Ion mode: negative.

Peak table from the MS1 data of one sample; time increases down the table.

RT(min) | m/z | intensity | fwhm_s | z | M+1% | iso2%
7.19 | 146.937 | 2.0e1 | 13 | - | - | -
7.19 | 117.925 | 1.6e1 | 3 | - | - | -
7.19 | 136.907 | 5.1e0 | 5 | - | - | -
7.21 | 162.977 | 1.7e1 | 2 | - | - | -
7.21 | 134.896 | 1.3e1 | 5 | - | - | -
7.23 | 144.923 | 1.3e1 | 4 | - | - | -
7.23 | 100.934 | 1.2e1 | 3 | - | - | -
7.23 | 114.934 | 8.1e0 | 3 | - | - | -
7.25 | 141.863 | 7.1e0 | 7 | - | - | -
7.25 | 118.926 | 6.2e0 | 6 | - | - | -
7.26 | 134.890 | 1.3e1 | 4 | - | - | -
7.26 | 160.838 | 1.0e1 | 3 | - | - | -
7.26 | 114.931 | 8.1e0 | 4 | - | - | -
7.26 | 179.838 | 4.1e0 | 4 | - | - | -
7.27 | 101.940 | 7.0e0 | 5 | - | - | -
7.28 | 125.905 | 5.1e0 | 4 | - | - | -
7.28 | 129.869 | 5.1e0 | 5 | - | - | -
7.29 | 458.141 | 1.1e1 | 4 | - | - | -
7.29 | 112.984 | 7.6e0 | 4 | - | - | -
7.30 | 160.843 | 7.1e0 | 4 | - | - | -
7.31 | 242.172 | 2.6e1 | 11 | - | - | -
7.31 | 127.870 | 1.9e1 | 13 | - | - | -
7.31 | 117.926 | 1.6e1 | 6 | - | - | -
7.31 | 136.895 | 9.8e0 | 4 | - | - | -
7.31 | 118.994 | 7.1e0 | 6 | - | - | -
7.31 | 125.905 | 5.1e0 | 4 | - | - | -
7.32 | 134.895 | 1.2e1 | 5 | - | - | -
7.34 | 262.859 | 5.5e0 | 4 | - | - | -
7.35 | 161.873 | 7.1e0 | 3 | - | - | -
7.35 | 178.974 | 7.1e0 | 5 | - | - | -
7.35 | 172.867 | 6.0e0 | 4 | - | - | -
7.36 | 150.907 | 4.1e0 | 3 | - | - | -
7.37 | 122.895 | 7.1e0 | 5 | - | - | -
7.37 | 134.989 | 1.5e1 | 4 | - | - | -
7.37 | 459.163 | 1.3e1 | 4 | - | - | -
7.37 | 173.867 | 1.1e1 | 4 | - | - | -
7.38 | 183.015 | 1.5e1 | 5 | - | - | -
7.39 | 137.010 | 3.7e1 | 6 | - | - | -
7.39 | 103.919 | 1.6e1 | 8 | - | - | -
7.40 | 100.930 | 2.4e1 | 14 | - | - | -
7.40 | 151.880 | 4.1e0 | 5 | - | - | -
7.41 | 217.868 | 8.1e0 | 6 | - | - | -
7.42 | 134.894 | 1.1e1 | 7 | - | - | -
7.42 | 459.143 | 1.0e1 | 4 | - | - | -
7.42 | 162.836 | 9.4e0 | 3 | - | - | -
7.42 | 172.826 | 7.1e0 | 6 | - | - | -
7.42 | 152.900 | 5.1e0 | 5 | - | - | -
7.42 | 134.985 | 1.3e1 | 3 | - | - | -
7.42 | 144.920 | 1.0e1 | 6 | - | - | -
7.42 | 130.884 | 3.0e0 | 5 | - | - | -
7.43 | 101.937 | 8.1e0 | 5 | - | - | -
7.46 | 134.890 | 1.5e1 | 9 | - | - | -
7.46 | 146.936 | 1.5e1 | 15 | - | - | -
7.46 | 104.926 | 4.1e0 | 4 | - | - | -
7.47 | 143.861 | 7.1e0 | 12 | - | - | -
7.48 | 162.981 | 1.3e1 | 4 | - | - | -
7.48 | 207.838 | 7.1e0 | 4 | - | - | -
7.48 | 206.969 | 2.0e1 | 10 | - | - | -
7.50 | 144.925 | 1.1e1 | 7 | - | - | -
7.50 | 118.938 | 8.1e0 | 4 | - | - | -
7.51 | 115.921 | 2.8e1 | 5 | - | - | -
7.51 | 103.922 | 1.3e1 | 5 | - | - | -
7.51 | 143.980 | 5.1e0 | 6 | - | - | -
7.53 | 125.873 | 2.8e1 | 14 | - | - | -
7.53 | 100.933 | 1.4e1 | 5 | - | - | -
7.53 | 262.854 | 1.1e1 | 3 | - | - | -
7.53 | 122.892 | 6.1e0 | 12 | - | - | -
7.56 | 117.930 | 1.6e1 | 15 | - | - | -
7.57 | 135.903 | 8.1e0 | 3 | - | - | -
7.59 | 161.852 | 8.1e0 | 4 | - | - | -
7.59 | 118.932 | 7.1e0 | 3 | - | - | -
7.59 | 100.929 | 1.3e1 | 5 | - | - | -
7.59 | 190.918 | 6.1e0 | 4 | - | - | -
7.60 | 103.918 | 1.5e1 | 5 | - | - | -
7.61 | 118.995 | 6.1e0 | 3 | - | - | -
7.61 | 162.845 | 6.1e0 | 4 | - | - | -
7.62 | 141.862 | 8.2e0 | 3 | - | - | -
7.62 | 122.902 | 5.1e0 | 3 | - | - | -
7.62 | 113.924 | 2.0e0 | 6 | - | - | -
7.63 | 104.923 | 6.1e0 | 7 | - | - | -
7.64 | 159.859 | 6.1e0 | 6 | - | - | -
7.64 | 118.897 | 3.0e0 | 4 | - | - | -
7.64 | 526.202 | 2.0e0 | 5 | - | - | -
7.66 | 262.859 | 9.1e0 | 10 | - | - | -
7.66 | 135.902 | 5.1e0 | 5 | - | - | -
7.67 | 134.987 | 1.4e1 | 6 | - | - | -
7.69 | 162.982 | 1.8e1 | 7 | - | - | -
7.69 | 144.919 | 1.3e1 | 9 | - | - | -
7.69 | 132.904 | 4.1e0 | 6 | - | - | -
7.70 | 103.922 | 1.7e1 | 6 | - | - | -
7.70 | 160.845 | 9.1e0 | 4 | - | - | -
7.70 | 199.862 | 7.1e0 | 7 | - | - | -
7.71 | 173.871 | 1.3e1 | 6 | - | - | -
7.71 | 163.865 | 7.3e0 | 5 | - | - | -
7.72 | 151.880 | 4.1e0 | 4 | - | - | -
7.72 | 153.859 | 2.0e0 | 4 | - | - | -
7.73 | 145.935 | 1.0e1 | 7 | - | - | -
7.75 | 183.012 | 1.8e1 | 5 | - | - | -
7.75 | 186.859 | 5.1e0 | 5 | - | - | -
7.75 | 230.869 | 3.0e0 | 5 | - | - | -
7.77 | 136.896 | 9.1e0 | 3 | - | - | -
7.78 | 162.981 | 1.0e1 | 7 | - | - | -
7.78 | 129.872 | 7.1e0 | 4 | - | - | -
7.78 | 187.848 | 6.1e0 | 4 | - | - | -
7.78 | 187.981 | 5.5e0 | 3 | - | - | -
7.81 | 115.921 | 3.6e1 | 9 | - | - | -
7.81 | 125.876 | 3.0e1 | 6 | - | - | -
7.81 | 172.880 | 4.9e0 | 6 | - | - | -
7.82 | 127.870 | 2.1e1 | 8 | - | - | -
7.82 | 173.876 | 1.2e1 | 5 | - | - | -
7.83 | 146.935 | 2.1e1 | 5 | - | - | -
7.83 | 112.985 | 5.1e0 | 5 | - | - | -
7.83 | 199.853 | 5.1e0 | 5 | - | - | -
7.83 | 152.896 | 4.1e0 | 5 | - | - | -
7.84 | 178.842 | 5.2e0 | 3 | - | - | -
7.84 | 198.872 | 4.1e0 | 3 | - | - | -
7.85 | 134.898 | 1.3e1 | 6 | - | - | -
7.85 | 144.930 | 1.1e1 | 3 | - | - | -
7.85 | 531.269 | 5.1e0 | 6 | - | - | -
7.85 | 587.311 | 2.0e0 | 6 | - | - | -
7.86 | 122.892 | 7.1e0 | 5 | - | - | -
7.86 | 159.865 | 4.1e0 | 2 | - | - | -
7.87 | 114.931 | 1.1e1 | 5 | - | - | -
7.87 | 104.925 | 3.0e0 | 4 | - | - | -
7.87 | 1814.842 | 2.0e0 | 4 | - | - | -
7.88 | 145.930 | 1.3e1 | 3 | - | - | -
7.88 | 162.835 | 1.3e1 | 8 | - | - | -
7.89 | 199.801 | 7.1e0 | 5 | - | - | -
7.90 | 127.873 | 1.8e1 | 6 | - | - | -
7.90 | 134.892 | 1.3e1 | 4 | - | - | -
7.90 | 178.976 | 1.2e1 | 4 | - | - | -
7.90 | 167.880 | 7.1e0 | 5 | - | - | -
7.90 | 300.872 | 5.1e0 | 2 | - | - | -
7.90 | 379.787 | 4.1e0 | 6 | - | - | -
7.91 | 103.920 | 1.5e1 | 10 | - | - | -
7.91 | 173.870 | 1.1e1 | 7 | - | - | -
7.91 | 162.900 | 3.0e0 | 4 | - | - | -
7.91 | 105.933 | 3.0e0 | 3 | - | - | -
7.92 | 117.930 | 1.9e1 | 8 | - | - | -
7.92 | 134.987 | 1.7e1 | 6 | - | - | -
7.92 | 150.904 | 6.1e0 | 3 | - | - | -
7.92 | 118.992 | 5.1e0 | 4 | - | - | -
7.92 | 229.016 | 5.1e0 | 4 | - | - | -
7.92 | 151.921 | 3.6e0 | 3 | - | - | -
7.92 | 103.916 | 1.5e1 | 5 | - | - | -
7.92 | 166.906 | 3.0e0 | 5 | - | - | -
7.94 | 129.876 | 4.1e0 | 4 | - | - | -
7.95 | 102.949 | 2.8e1 | 6 | - | - | -
7.96 | 125.871 | 2.5e1 | 8 | - | - | -
7.96 | 229.009 | 3.0e0 | 4 | - | - | -
7.97 | 115.918 | 3.2e1 | 11 | - | - | -
7.97 | 134.895 | 1.3e1 | 3 | - | - | -
7.97 | 161.862 | 1.3e1 | 3 | - | - | -
7.99 | 125.874 | 2.7e1 | 3 | - | - | -
8.00 | 143.863 | 6.7e0 | 4 | - | - | -
8.00 | 518.101 | 4.1e0 | 4 | - | - | -
8.01 | 125.929 | 1.9e1 | 3 | - | - | -
8.02 | 135.901 | 1.8e1 | 4 | - | - | -
8.02 | 170.834 | 1.0e1 | 8 | - | - | -
8.03 | 206.975 | 1.9e1 | 5 | - | - | -
8.03 | 122.891 | 8.1e0 | 4 | - | - | -
8.05 | 172.828 | 7.1e0 | 3 | - | - | -
8.06 | 626.604 | 2.0e0 | 5 | - | - | -
8.07 | 100.931 | 2.3e1 | 38 | - | - | -
8.07 | 117.926 | 2.3e1 | 10 | - | - | -
8.07 | 168.837 | 8.1e0 | 5 | - | - | -
8.07 | 199.859 | 5.1e0 | 3 | - | - | -
8.08 | 155.860 | 4.1e0 | 5 | - | - | -
8.08 | 114.934 | 1.1e1 | 10 | - | - | -
8.08 | 195.814 | 8.1e0 | 4 | - | - | -
8.09 | 102.946 | 2.8e1 | 9 | - | - | -
8.09 | 159.869 | 7.9e0 | 5 | - | - | -
8.09 | 112.985 | 7.1e0 | 10 | - | - | -
8.09 | 122.891 | 5.1e0 | 3 | - | - | -
8.10 | 135.892 | 6.1e0 | 5 | - | - | -
8.11 | 272.788 | 6.1e0 | 9 | - | - | -
8.11 | 188.901 | 5.1e0 | 2 | - | - | -
8.11 | 288.779 | 3.0e0 | 5 | - | - | -
8.12 | 562.097 | 1.4e1 | 5 | - | - | -
8.12 | 134.983 | 1.3e1 | 5 | - | - | -
8.12 | 189.860 | 5.1e0 | 4 | - | - | -
8.13 | 115.921 | 3.7e1 | 12 | - | - | -
8.13 | 160.841 | 1.6e1 | 4 | - | - | -
8.14 | 141.866 | 8.1e0 | 4 | - | - | -
8.14 | 179.839 | 5.1e0 | 6 | - | - | -
8.14 | 159.896 | 4.1e0 | 5 | - | - | -
8.16 | 134.895 | 1.7e1 | 9 | - | - | -
8.16 | 118.993 | 1.4e1 | 4 | - | - | -
8.17 | 102.949 | 2.6e1 | 9 | - | - | -
8.17 | 127.870 | 2.3e1 | 28 | - | - | -
8.17 | 162.982 | 1.5e1 | 8 | - | - | -
8.17 | 163.839 | 6.5e0 | 4 | - | - | -
8.18 | 114.934 | 1.3e1 | 5 | - | - | -
8.18 | 207.836 | 1.2e1 | 6 | - | - | -
8.18 | 174.880 | 9.6e0 | 15 | - | - | -
8.18 | 165.900 | 3.0e0 | 3 | - | - | -
8.18 | 233.901 | 3.0e0 | 3 | - | - | -
8.18 | 601.673 | 2.0e0 | 3 | - | - | -
8.19 | 125.933 | 9.1e0 | 7 | - | - | -
8.19 | 113.927 | 4.1e0 | 5 | - | - | -
8.19 | 217.868 | 9.7e0 | 4 | - | - | -
8.20 | 118.930 | 9.1e0 | 3 | - | - | -
8.20 | 563.101 | 8.8e0 | 4 | - | - | -
8.20 | 157.863 | 5.1e0 | 10 | - | - | -
8.21 | 101.932 | 5.6e0 | 5 | - | - | -
8.21 | 152.900 | 5.1e0 | 4 | - | - | -
8.22 | 144.927 | 1.3e1 | 6 | - | - | -
8.22 | 125.929 | 9.1e0 | 9 | - | - | -
8.24 | 172.830 | 7.8e0 | 7 | - | - | -
8.25 | 160.842 | 1.1e1 | 4 | - | - | -
8.25 | 262.857 | 9.1e0 | 7 | - | - | -
8.26 | 173.871 | 1.2e1 | 2 | - | - | -
8.26 | 172.863 | 7.3e0 | 3 | - | - | -
8.26 | 229.019 | 6.7e0 | 6 | - | - | -
8.26 | 126.876 | 4.1e0 | 7 | - | - | -
8.28 | 141.872 | 9.1e0 | 5 | - | - | -
8.29 | 183.014 | 1.5e1 | 10 | - | - | -
8.29 | 134.986 | 1.4e1 | 4 | - | - | -
8.30 | 158.891 | 3.0e0 | 4 | - | - | -
8.31 | 146.936 | 1.6e1 | 17 | - | - | -
8.31 | 217.857 | 9.1e0 | 5 | - | - | -
8.31 | 187.854 | 7.0e0 | 5 | - | - | -
8.31 | 182.858 | 5.1e0 | 5 | - | - | -
8.31 | 177.835 | 4.1e0 | 4 | - | - | -
8.32 | 112.984 | 1.0e1 | 8 | - | - | -
8.32 | 135.904 | 8.8e0 | 3 | - | - | -
8.32 | 127.932 | 4.1e0 | 5 | - | - | -
8.33 | 103.920 | 1.5e1 | 5 | - | - | -
8.33 | 159.865 | 6.1e0 | 4 | - | - | -
8.33 | 129.860 | 5.1e0 | 8 | - | - | -
8.34 | 102.946 | 2.6e1 | 11 | - | - | -
8.34 | 339.192 | 6.1e0 | 5 | - | - | -
8.35 | 114.934 | 1.5e1 | 5 | - | - | -
8.35 | 134.989 | 1.2e1 | 4 | - | - | -
8.35 | 262.864 | 8.1e0 | 3 | - | - | -
8.36 | 143.862 | 6.1e0 | 6 | - | - | -
8.38 | 148.897 | 2.0e0 | 6 | - | - | -
8.39 | 102.948 | 2.1e1 | 9 | - | - | -
8.39 | 104.924 | 4.1e0 | 9 | - | - | -
8.40 | 145.939 | 6.1e0 | 5 | - | - | -
8.41 | 100.931 | 2.4e1 | 9 | - | - | -
8.41 | 141.867 | 9.1e0 | 5 | - | - | -
8.41 | 178.968 | 7.1e0 | 4 | - | - | -
8.41 | 124.900 | 3.0e0 | 6 | - | - | -
8.41 | 118.991 | 1.1e1 | 5 | - | - | -
8.41 | 199.852 | 8.1e0 | 4 | - | - | -
8.41 | 155.862 | 7.1e0 | 5 | - | - | -
8.41 | 306.092 | 2.0e0 | 4 | - | - | -
8.42 | 161.861 | 1.2e1 | 3 | - | - | -
8.42 | 145.930 | 1.1e1 | 7 | - | - | -
8.42 | 176.849 | 5.2e0 | 6 | - | - | -
8.42 | 153.867 | 5.1e0 | 5 | - | - | -
8.42 | 194.912 | 3.0e0 | 4 | - | - | -
8.43 | 125.929 | 1.2e1 | 7 | - | - | -
8.43 | 134.985 | 1.1e1 | 4 | - | - | -
8.44 | 143.986 | 5.1e0 | 3 | - | - | -
8.44 | 208.824 | 3.0e0 | 5 | - | - | -
8.45 | 135.898 | 9.1e0 | 4 | - | - | -
8.46 | 145.930 | 1.1e1 | 7 | - | - | -
8.46 | 118.928 | 7.5e0 | 3 | - | - | -
8.46 | 339.198 | 4.1e0 | 6 | - | - | -
8.46 | 270.857 | 2.0e0 | 2 | - | - | -
8.47 | 263.855 | 3.0e0 | 4 | - | - | -
8.47 | 125.873 | 3.7e1 | 35 | - | - | -
8.47 | 127.868 | 1.5e1 | 6 | - | - | -
8.47 | 162.987 | 1.3e1 | 3 | - | - | -
8.47 | 173.868 | 1.2e1 | 6 | - | - | -
8.47 | 218.867 | 8.1e0 | 4 | - | - | -
8.47 | 152.895 | 4.1e0 | 3 | - | - | -
8.48 | 233.915 | 2.0e0 | 6 | - | - | -
8.49 | 114.933 | 1.2e1 | 3 | - | - | -
8.50 | 112.983 | 5.1e0 | 5 | - | - | -
8.51 | 134.986 | 1.3e1 | 3 | - | - | -
8.51 | 126.880 | 3.0e0 | 3 | - | - | -
8.52 | 172.829 | 1.3e1 | 6 | - | - | -
8.52 | 170.835 | 1.3e1 | 4 | - | - | -
8.52 | 143.861 | 8.1e0 | 6 | - | - | -
8.52 | 105.934 | 5.1e0 | 5 | - | - | -
8.52 | 128.921 | 5.1e0 | 4 | - | - | -
8.53 | 272.790 | 5.1e0 | 6 | - | - | -
8.54 | 125.933 | 8.2e0 | 6 | - | - | -
8.54 | 1164.414 | 2.0e0 | 4 | - | - | -
8.55 | 127.871 | 2.9e1 | 17 | - | - | -
8.55 | 146.936 | 1.4e1 | 3 | - | - | -
8.55 | 162.920 | 6.1e0 | 4 | - | - | -
8.56 | 100.927 | 1.9e1 | 3 | - | - | -
8.56 | 352.844 | 6.1e0 | 4 | - | - | -
8.56 | 198.866 | 5.1e0 | 4 | - | - | -
8.56 | 102.921 | 2.0e0 | 5 | - | - | -
8.57 | 144.916 | 1.1e1 | 4 | - | - | -
8.57 | 179.842 | 6.7e0 | 3 | - | - | -
8.57 | 138.874 | 3.0e0 | 5 | - | - | -
8.57 | 568.668 | 2.0e0 | 4 | - | - | -
8.57 | 117.926 | 2.7e1 | 10 | - | - | -
8.57 | 160.847 | 1.5e1 | 3 | - | - | -
8.57 | 159.869 | 1.2e1 | 10 | - | - | -
8.57 | 164.837 | 9.1e0 | 6 | - | - | -
8.57 | 152.906 | 4.1e0 | 3 | - | - | -
8.57 | 492.091 | 4.1e0 | 5 | - | - | -
8.58 | 205.839 | 8.3e0 | 5 | - | - | -
8.58 | 584.705 | 2.0e0 | 5 | - | - | -
8.59 | 145.929 | 1.5e1 | 8 | - | - | -
8.59 | 128.881 | 5.1e0 | 6 | - | - | -
8.60 | 129.877 | 6.1e0 | 3 | - | - | -
8.61 | 103.920 | 1.4e1 | 7 | - | - | -
8.61 | 172.867 | 7.1e0 | 5 | - | - | -
8.62 | 134.893 | 1.8e1 | 9 | - | - | -
8.64 | 206.968 | 1.8e1 | 9 | - | - | -
8.64 | 190.924 | 5.2e0 | 5 | - | - | -
8.66 | 123.905 | 1.0e1 | 6 | - | - | -
8.66 | 229.019 | 5.1e0 | 6 | - | - | -
8.66 | 278.843 | 2.0e0 | 4 | - | - | -
8.67 | 161.869 | 1.6e1 | 5 | - | - | -
8.67 | 187.849 | 8.1e0 | 4 | - | - | -
8.67 | 174.828 | 4.1e0 | 3 | - | - | -
8.67 | 206.836 | 4.1e0 | 2 | - | - | -
8.68 | 115.920 | 3.6e1 | 38 | - | - | -
8.68 | 195.813 | 1.2e1 | 6 | - | - | -
8.68 | 157.859 | 8.1e0 | 4 | - | - | -
8.68 | 349.832 | 3.0e0 | 3 | - | - | -
8.69 | 405.273 | 1.1e1 | 3 | - | - | -
8.70 | 162.983 | 1.2e1 | 7 | - | - | -
8.70 | 101.943 | 6.9e0 | 9 | - | - | -
8.70 | 179.843 | 6.1e0 | 4 | - | - | -
8.70 | 168.840 | 5.1e0 | 4 | - | - | -
8.71 | 159.861 | 8.3e0 | 4 | - | - | -
8.71 | 368.965 | 3.0e0 | 3 | - | - | -
8.72 | 117.928 | 2.7e1 | 5 | - | - | -
8.72 | 150.910 | 6.1e0 | 6 | - | - | -
8.73 | 118.931 | 1.1e1 | 4 | - | - | -
8.73 | 103.918 | 1.0e1 | 6 | - | - | -
8.73 | 123.901 | 8.1e0 | 3 | - | - | -
8.73 | 325.184 | 4.1e0 | 4 | - | - | -
8.74 | 112.982 | 6.1e0 | 5 | - | - | -
8.74 | 195.808 | 1.1e1 | 4 | - | - | -
8.75 | 162.833 | 1.5e1 | 5 | - | - | -
8.75 | 125.925 | 1.5e1 | 4 | - | - | -
8.75 | 168.986 | 5.1e0 | 4 | - | - | -
8.75 | 176.918 | 2.0e0 | 4 | - | - | -
8.77 | 183.012 | 1.8e1 | 6 | - | - | -
8.77 | 162.839 | 1.6e1 | 7 | - | - | -
8.77 | 218.870 | 1.3e1 | 3 | - | - | -
8.77 | 209.832 | 5.1e0 | 6 | - | - | -
8.77 | 152.900 | 5.1e0 | 4 | - | - | -
8.78 | 406.258 | 5.1e0 | 5 | - | - | -
8.78 | 172.876 | 5.1e0 | 4 | - | - | -
8.78 | 179.835 | 4.1e0 | 2 | - | - | -
8.78 | 106.992 | 3.0e0 | 3 | - | - | -
8.79 | 134.989 | 1.4e1 | 6 | - | - | -
8.80 | 101.948 | 5.1e0 | 6 | - | - | -
8.80 | 455.802 | 2.0e0 | 5 | - | - | -
8.80 | 774.456 | 2.0e0 | 5 | - | - | -
8.81 | 125.874 | 3.5e1 | 14 | - | - | -
8.81 | 113.930 | 4.1e0 | 7 | - | - | -
8.82 | 127.871 | 2.0e1 | 5 | - | - | -
8.82 | 206.968 | 1.6e1 | 4 | - | - | -
8.83 | 177.849 | 8.1e0 | 5 | - | - | -
8.84 | 150.912 | 5.1e0 | 3 | - | - | -
8.84 | 912.511 | 3.0e0 | 4 | - | - | -
8.84 | 826.570 | 2.0e0 | 7 | - | - | -
8.85 | 134.985 | 1.2e1 | 4 | - | - | -
8.85 | 168.831 | 1.0e1 | 4 | - | - | -
8.85 | 180.861 | 8.1e0 | 4 | - | - | -
8.85 | 122.893 | 8.0e0 | 8 | - | - | -
8.86 | 103.919 | 1.4e1 | 5 | - | - | -
8.86 | 169.903 | 8.1e0 | 2 | - | - | -
8.86 | 137.908 | 3.0e0 | 3 | - | - | -
8.87 | 162.979 | 1.8e1 | 5 | - | - | -
8.87 | 199.803 | 1.1e1 | 4 | - | - | -
8.88 | 183.015 | 1.2e1 | 4 | - | - | -
8.88 | 195.911 | 4.1e0 | 6 | - | - | -
8.89 | 134.891 | 1.6e1 | 4 | - | - | -
8.89 | 153.877 | 8.1e0 | 5 | - | - | -
8.90 | 114.934 | 1.4e1 | 4 | - | - | -
8.91 | 143.988 | 4.1e0 | 4 | - | - | -
8.92 | 129.868 | 7.1e0 | 4 | - | - | -
8.92 | 159.984 | 2.0e0 | 4 | - | - | -
8.93 | 145.931 | 1.1e1 | 6 | - | - | -
8.93 | 174.828 | 5.1e0 | 5 | - | - | -
8.94 | 162.979 | 1.1e1 | 4 | - | - | -
8.95 | 187.845 | 5.9e0 | 7 | - | - | -
8.95 | 188.903 | 4.1e0 | 5 | - | - | -
8.96 | 136.890 | 7.6e0 | 3 | - | - | -
8.96 | 555.998 | 1.1e1 | 4 | - | - | -
8.96 | 870.220 | 8.1e0 | 3 | - | - | -
8.96 | 122.890 | 6.1e0 | 6 | - | - | -
8.97 | 520.056 | 2.2e1 | 4 | - | - | -
8.97 | 206.970 | 1.8e1 | 10 | - | - | -
8.97 | 178.837 | 5.3e0 | 6 | - | - | -
8.97 | 176.838 | 4.6e0 | 4 | - | - | -
8.98 | 647.012 | 1.8e1 | 6 | - | - | -
8.98 | 511.088 | 1.6e1 | 3 | - | - | -
8.99 | 134.894 | 1.9e1 | 7 | - | - | -
8.99 | 162.838 | 1.3e1 | 11 | - | - | -
8.99 | 647.326 | 1.0e1 | 8 | - | - | -
8.99 | 157.865 | 4.1e0 | 4 | - | - | -
9.01 | 556.012 | 1.4e1 | 7 | - | - | -
9.01 | 144.920 | 1.3e1 | 5 | - | - | -
9.01 | 101.934 | 7.2e0 | 4 | - | - | -
9.01 | 122.899 | 6.1e0 | 4 | - | - | -
